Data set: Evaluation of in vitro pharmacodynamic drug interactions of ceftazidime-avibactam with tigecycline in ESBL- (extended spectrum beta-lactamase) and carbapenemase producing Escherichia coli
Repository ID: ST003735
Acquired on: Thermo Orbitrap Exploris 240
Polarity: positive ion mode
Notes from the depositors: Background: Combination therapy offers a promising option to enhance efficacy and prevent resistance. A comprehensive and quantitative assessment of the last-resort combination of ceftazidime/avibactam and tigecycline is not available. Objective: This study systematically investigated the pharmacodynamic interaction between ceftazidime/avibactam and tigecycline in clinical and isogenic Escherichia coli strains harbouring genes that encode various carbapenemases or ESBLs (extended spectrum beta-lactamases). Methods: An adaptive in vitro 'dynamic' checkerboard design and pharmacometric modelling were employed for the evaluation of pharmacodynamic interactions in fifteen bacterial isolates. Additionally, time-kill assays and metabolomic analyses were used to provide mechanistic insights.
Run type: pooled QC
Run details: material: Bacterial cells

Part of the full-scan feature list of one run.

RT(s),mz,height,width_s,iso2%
1073,72.081,1.5e6,9,-
1074,147.113,1.1e6,5,-
1075,90.055,2.2e6,6,-
1076,130.086,6.8e5,7,-
1077,132.102,4.8e6,9,-
1079,86.096,2.7e6,7,-
1080,90.055,2.2e6,9,-
1082,104.070,8.9e5,17,-
1083,147.113,1.0e6,11,-
1083,128.070,5.6e5,24,-
1084,86.096,2.6e6,4,-
1084,130.086,5.7e5,8,-
1087,132.102,4.7e6,6,-
1088,86.096,2.6e6,6,-
1088,90.055,2.2e6,4,-
1088,118.086,2.2e6,7,-
1090,86.096,2.7e6,3,-
1090,130.086,5.5e5,40,-
1095,90.055,2.2e6,11,-
1097,166.086,3.4e6,42,-
1097,86.096,2.6e6,8,-
1097,70.065,2.1e6,42,-
1098,104.070,8.7e5,13,-
1100,118.086,2.1e6,9,-
1102,86.096,2.5e6,4,-
1104,90.055,2.2e6,10,-
1104,147.113,8.6e5,11,-
1107,118.086,2.2e6,21,-
1108,90.055,2.3e6,14,-
1110,76.039,5.9e5,15,-
1113,72.081,1.4e6,7,-
1114,132.102,4.5e6,6,-
1114,120.065,1.5e6,79,-
1116,72.081,1.3e6,7,-
1116,147.113,7.7e5,7,-
1119,72.081,1.3e6,16,-
1120,104.070,8.1e5,10,-
1125,76.039,6.3e5,7,-
1126,132.102,4.4e6,6,-
1129,90.055,2.1e6,7,-
